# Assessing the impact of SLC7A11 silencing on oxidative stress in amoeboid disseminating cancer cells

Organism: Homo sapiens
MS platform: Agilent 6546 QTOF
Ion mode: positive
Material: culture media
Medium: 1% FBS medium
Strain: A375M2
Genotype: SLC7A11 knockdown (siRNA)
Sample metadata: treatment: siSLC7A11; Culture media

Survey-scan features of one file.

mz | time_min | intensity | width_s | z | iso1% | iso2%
123.078 | 7.15 | 4.6e4 | 6 | - | - | -
366.076 | 7.17 | 1.7e6 | 5 | 1 | 16 | 9
245.057 | 7.17 | 3.1e5 | 5 | 1 | 11 | 4
199.052 | 7.17 | 2.1e5 | 5 | 1 | 9 | 5
247.073 | 7.17 | 9.6e4 | 5 | 1 | 11 | -
320.071 | 7.17 | 8.0e4 | 5 | 1 | 17 | 9
122.026 | 7.17 | 6.9e4 | 5 | - | - | -
126.000 | 7.17 | 5.8e4 | 5 | - | - | -
579.985 | 7.17 | 5.4e4 | 6 | 1 | 16 | 16
151.982 | 7.17 | 4.9e4 | 5 | - | - | -
404.024 | 7.17 | 4.7e4 | 5 | 1 | 17 | 13
388.058 | 7.19 | 4.8e5 | 6 | 1 | 15 | 10
218.137 | 7.22 | 4.9e5 | 6 | 1 | 11 | 2
300.164 | 7.22 | 8.6e4 | 6 | 1 | 15 | -
159.064 | 7.22 | 6.6e4 | 6 | 1 | 9 | -
267.093 | 7.24 | 1.2e6 | 7 | 1 | 12 | 2
245.111 | 7.24 | 7.7e5 | 14 | 1 | 12 | 2
289.075 | 7.24 | 1.4e5 | 5 | 1 | 14 | -
439.110 | 7.24 | 5.3e4 | 5 | 1 | 25 | -
199.106 | 7.25 | 1.7e6 | 21 | - | - | -
328.196 | 7.27 | 7.9e5 | 5 | 1 | 15 | 3
299.119 | 7.30 | 2.3e5 | 5 | 1 | 15 | -
247.073 | 7.30 | 1.5e5 | 7 | 1 | 13 | -
277.137 | 7.30 | 5.1e4 | 5 | 1 | 16 | -
195.111 | 7.32 | 5.8e6 | 14 | 1 | 12 | 1
241.116 | 7.32 | 9.5e5 | 14 | 1 | 13 | 2
366.076 | 7.32 | 7.1e5 | 5 | 1 | 14 | 9
209.090 | 7.32 | 3.4e5 | 6 | 1 | 12 | -
255.095 | 7.32 | 1.5e5 | 6 | 1 | 16 | -
245.057 | 7.32 | 1.1e5 | 6 | 1 | 14 | -
295.088 | 7.32 | 1.0e5 | 7 | 1 | 14 | -
273.106 | 7.32 | 9.3e4 | 6 | 1 | 13 | -
130.049 | 7.32 | 8.7e4 | 16 | 1 | 7 | 30
199.052 | 7.32 | 8.0e4 | 6 | - | - | -
197.127 | 7.32 | 7.9e4 | 6 | 1 | 12 | -
167.080 | 7.32 | 6.6e4 | 14 | 1 | 12 | -
156.064 | 7.32 | 5.3e4 | 6 | - | - | -
213.122 | 7.32 | 4.3e4 | 13 | 1 | 13 | -
263.134 | 7.34 | 1.1e5 | 7 | - | - | -
265.103 | 7.36 | 5.3e4 | 14 | 1 | 12 | -
295.124 | 7.36 | 4.7e4 | 4 | - | - | -
181.096 | 7.39 | 9.7e5 | 6 | 1 | 10 | -
100.075 | 7.39 | 4.7e5 | 21 | 1 | 7 | -
227.101 | 7.39 | 3.3e5 | 15 | 1 | 13 | -
171.111 | 7.39 | 2.5e5 | 21 | 1 | 10 | -
200.109 | 7.39 | 1.8e5 | 21 | 1 | 13 | -
183.111 | 7.39 | 9.7e4 | 6 | 1 | 12 | -
459.020 | 7.39 | 8.7e4 | 7 | 1 | 14 | -
128.069 | 7.39 | 5.9e4 | 26 | 1 | 10 | 68
157.096 | 7.39 | 4.6e4 | 21 | - | - | -
218.137 | 7.41 | 1.1e5 | 6 | 1 | 13 | -
313.080 | 7.41 | 6.8e4 | 11 | 1 | 17 | 7
204.038 | 7.42 | 9.2e4 | 8 | 1 | 8 | -
263.098 | 7.46 | 3.0e6 | 14 | 1 | 14 | -
195.142 | 7.46 | 1.8e5 | 12 | - | - | -
285.080 | 7.46 | 1.3e5 | 11 | 1 | 14 | 2
503.207 | 7.46 | 6.3e4 | 13 | 1 | 28 | -
209.090 | 7.49 | 3.4e5 | 6 | 1 | 12 | 2
230.046 | 7.49 | 2.3e5 | 7 | 1 | 13 | 6
201.068 | 7.49 | 1.3e5 | 8 | 1 | 10 | 6
255.095 | 7.49 | 1.2e5 | 7 | 1 | 14 | -
273.106 | 7.49 | 1.1e5 | 6 | 1 | 12 | 4
158.026 | 7.49 | 8.9e4 | 8 | 1 | 10 | 7
265.090 | 7.49 | 5.5e4 | 4 | 1 | 17 | -
212.036 | 7.49 | 5.2e4 | 7 | 1 | 15 | 8
156.064 | 7.49 | 4.4e4 | 6 | 1 | 10 | -
376.145 | 7.51 | 8.6e5 | 7 | 1 | 18 | 3
354.163 | 7.51 | 3.8e5 | 8 | 1 | 19 | 3
295.088 | 7.51 | 1.7e5 | 5 | 1 | 15 | -
423.097 | 7.51 | 8.1e4 | 7 | 1 | 20 | 12
322.135 | 7.52 | 2.2e5 | 5 | 1 | 18 | 3
265.127 | 7.56 | 1.0e5 | 6 | 1 | 13 | 3
209.126 | 7.56 | 6.7e4 | 6 | 1 | 14 | -
253.114 | 7.56 | 5.8e4 | 5 | 1 | 8 | -
122.095 | 7.56 | 4.3e4 | 7 | 1 | 10 | -
214.916 | 7.57 | 1.3e5 | 32 | - | - | -
196.906 | 7.57 | 9.9e4 | 32 | - | - | -
279.089 | 7.59 | 6.2e4 | 5 | 1 | 15 | -
160.074 | 7.61 | 1.1e6 | 5 | 1 | 11 | 1
130.064 | 7.61 | 2.1e5 | 5 | 1 | 10 | -
132.080 | 7.61 | 7.8e4 | 5 | 1 | 12 | -
143.072 | 7.61 | 4.9e4 | 5 | 1 | 16 | -
257.054 | 7.62 | 7.7e4 | 13 | - | - | -
328.098 | 7.64 | 5.0e5 | 13 | 1 | 14 | 3
118.919 | 7.64 | 6.3e4 | 30 | - | - | -
276.142 | 7.66 | 8.0e4 | 5 | 1 | 17 | -
295.124 | 7.67 | 2.0e5 | 10 | 1 | 16 | 3
158.959 | 7.69 | 6.1e4 | 26 | - | - | -
183.111 | 7.69 | 4.8e4 | 8 | - | - | -
255.132 | 7.72 | 7.7e4 | 6 | 1 | 13 | -
324.153 | 7.72 | 4.4e4 | 6 | 1 | 17 | -
397.206 | 7.74 | 5.0e6 | 6 | 1 | 21 | 3
419.187 | 7.74 | 2.2e6 | 6 | 1 | 21 | 3
209.127 | 7.74 | 1.3e6 | 6 | 1 | 13 | 1
435.160 | 7.74 | 8.6e4 | 6 | 1 | 23 | 11
815.385 | 7.74 | 7.5e4 | 5 | 1 | 46 | 15
200.090 | 7.74 | 6.9e4 | 9 | 1 | 13 | -
273.142 | 7.74 | 6.0e4 | 8 | 1 | 13 | -
176.970 | 7.74 | 4.4e4 | 22 | - | - | -
351.200 | 7.74 | 4.4e4 | 6 | 1 | 22 | -
441.169 | 7.74 | 4.1e4 | 6 | 1 | 23 | -
120.043 | 7.76 | 5.8e4 | 5 | - | - | -
433.166 | 7.76 | 4.6e4 | 7 | 1 | 24 | -
263.098 | 7.81 | 1.3e6 | 6 | 1 | 13 | 2
552.139 | 7.81 | 2.0e5 | 6 | 1 | 28 | 14
195.111 | 7.82 | 3.4e6 | 9 | 1 | 12 | 1
241.116 | 7.82 | 8.5e5 | 9 | 1 | 12 | 2
264.143 | 7.82 | 2.1e5 | 4 | 1 | 15 | -
213.122 | 7.82 | 6.2e4 | 9 | 1 | 12 | -
142.085 | 7.82 | 5.5e4 | 9 | 1 | 11 | -
167.080 | 7.82 | 4.1e4 | 8 | - | - | -
285.080 | 7.86 | 8.5e4 | 10 | 1 | 13 | -
137.045 | 7.87 | 5.1e4 | 8 | 1 | 9 | -
166.085 | 7.89 | 6.5e5 | 11 | 1 | 11 | -
188.067 | 7.89 | 2.5e5 | 9 | 1 | 11 | -
105.069 | 7.89 | 1.4e5 | 12 | - | - | -
102.045 | 7.89 | 1.3e5 | 12 | - | - | -
149.058 | 7.89 | 7.9e4 | 12 | - | - | -
534.187 | 7.89 | 5.5e4 | 9 | - | - | -
444.141 | 7.89 | 4.3e4 | 6 | 1 | 26 | -
204.040 | 7.91 | 5.0e4 | 8 | 1 | 12 | 9
108.051 | 7.92 | 6.9e4 | 12 | 1 | 6 | -
552.138 | 7.94 | 1.2e5 | 6 | 1 | 23 | 13
574.120 | 7.94 | 6.5e4 | 6 | 1 | 24 | 17
131.048 | 7.96 | 2.6e5 | 12 | - | - | -
379.994 | 7.96 | 8.9e4 | 11 | - | - | -
121.064 | 7.96 | 8.3e4 | 12 | - | - | -
120.080 | 7.97 | 1.2e7 | 12 | 1 | 11 | -
103.053 | 7.97 | 4.0e6 | 12 | 1 | 10 | -
107.048 | 7.97 | 8.2e5 | 12 | - | - | -
105.044 | 7.97 | 6.5e5 | 12 | 1 | 7 | -
119.072 | 7.97 | 1.7e5 | 12 | - | - | -
118.064 | 7.97 | 1.2e5 | 12 | - | - | -
369.109 | 7.97 | 9.2e4 | 10 | - | - | -
210.048 | 7.97 | 7.4e4 | 9 | 1 | 10 | -
220.116 | 8.01 | 1.2e6 | 5 | 1 | 11 | 2
461.207 | 8.01 | 3.0e5 | 6 | 1 | 22 | 4
202.105 | 8.01 | 2.1e5 | 5 | 1 | 16 | 2
184.095 | 8.01 | 1.4e5 | 5 | 1 | 12 | -
264.080 | 8.01 | 1.2e5 | 6 | 1 | 9 | -
423.140 | 8.01 | 6.9e4 | 5 | 1 | 20 | -
483.188 | 8.01 | 6.1e4 | 5 | 1 | 23 | -
124.075 | 8.01 | 4.7e4 | 5 | 1 | 8 | -
242.098 | 8.02 | 3.8e6 | 9 | 1 | 11 | 2
258.063 | 8.02 | 8.6e4 | 11 | 1 | 9 | 6
477.171 | 8.02 | 8.1e4 | 4 | 1 | 21 | -
434.025 | 8.02 | 7.2e4 | 9 | 1 | 13 | -
411.220 | 8.07 | 6.6e4 | 6 | 1 | 21 | 4
433.202 | 8.09 | 4.4e4 | 7 | 1 | 28 | -
211.142 | 8.11 | 2.1e5 | 6 | 1 | 14 | -
383.189 | 8.11 | 8.6e4 | 10 | 1 | 25 | 5
376.145 | 8.11 | 5.9e4 | 8 | 1 | 20 | 5
269.054 | 8.16 | 5.4e4 | 5 | 1 | 11 | -
302.194 | 8.17 | 9.7e4 | 6 | 1 | 22 | 3
354.163 | 8.17 | 8.4e4 | 12 | 1 | 20 | 6
277.116 | 8.22 | 4.6e5 | 9 | 1 | 17 | 3
327.152 | 8.22 | 6.2e4 | 8 | 1 | 19 | -
295.127 | 8.24 | 1.7e6 | 9 | 1 | 16 | 3
259.106 | 8.24 | 3.8e5 | 9 | 1 | 17 | 2
433.135 | 8.27 | 4.5e4 | 8 | 1 | 20 | 7
214.916 | 8.29 | 1.4e5 | 41 | - | - | -
232.152 | 8.34 | 4.7e5 | 12 | 1 | 14 | 2
173.079 | 8.34 | 7.7e4 | 12 | 1 | 9 | -
158.959 | 8.36 | 5.9e4 | 40 | 1 | 3 | -
196.906 | 8.39 | 1.0e5 | 41 | 1 | 2 | -
261.129 | 8.41 | 9.2e4 | 7 | 1 | 13 | 4
327.152 | 8.42 | 1.3e5 | 7 | 1 | 17 | 4
297.140 | 8.47 | 6.1e4 | 5 | 1 | 13 | -
275.158 | 8.47 | 4.9e4 | 5 | 1 | 13 | -
229.153 | 8.47 | 4.5e4 | 5 | 1 | 13 | -
295.091 | 8.49 | 1.0e6 | 6 | 1 | 16 | 2
442.144 | 8.49 | 3.0e5 | 6 | 1 | 23 | 4
464.125 | 8.49 | 2.6e5 | 6 | 1 | 24 | 5
176.055 | 8.49 | 9.9e4 | 6 | - | - | -
120.043 | 8.49 | 6.7e4 | 6 | 1 | 12 | -
883.280 | 8.49 | 6.1e4 | 5 | 1 | 45 | 13
148.049 | 8.49 | 4.5e4 | 6 | - | - | -
480.092 | 8.49 | 4.3e4 | 6 | 1 | 21 | 8
209.127 | 8.51 | 4.6e4 | 7 | 1 | 14 | -
277.077 | 8.52 | 9.4e4 | 35 | 1 | 14 | 3
209.090 | 8.57 | 4.7e4 | 35 | - | - | -
152.069 | 8.62 | 1.5e5 | 5 | 1 | 12 | -
295.127 | 8.64 | 5.5e5 | 5 | 1 | 16 | 2
118.919 | 8.64 | 7.4e4 | 40 | - | - | -
134.059 | 8.64 | 6.1e4 | 5 | 1 | 8 | -
242.032 | 8.72 | 4.0e5 | 12 | 1 | 9 | -
226.054 | 8.72 | 1.3e5 | 12 | 1 | 21 | 17
399.104 | 8.72 | 9.3e4 | 10 | - | - | -
393.971 | 8.72 | 8.7e4 | 6 | 1 | 12 | -
180.062 | 8.74 | 6.5e6 | 9 | 1 | 8 | 1
196.027 | 8.74 | 2.4e5 | 9 | 1 | 8 | 1
371.989 | 8.74 | 2.3e5 | 11 | 1 | 12 | 3
124.990 | 8.74 | 1.4e5 | 10 | 1 | 6 | -
114.026 | 8.74 | 8.1e4 | 12 | - | - | -
112.038 | 8.74 | 7.3e4 | 10 | - | - | -
356.012 | 8.74 | 4.5e4 | 11 | 1 | 26 | 28
177.053 | 8.76 | 1.9e5 | 8 | 2 | 20 | -
305.155 | 8.76 | 7.7e4 | 6 | 1 | 15 | -
181.074 | 8.76 | 4.2e4 | 9 | - | - | -
408.167 | 8.77 | 5.6e5 | 6 | 1 | 21 | 6
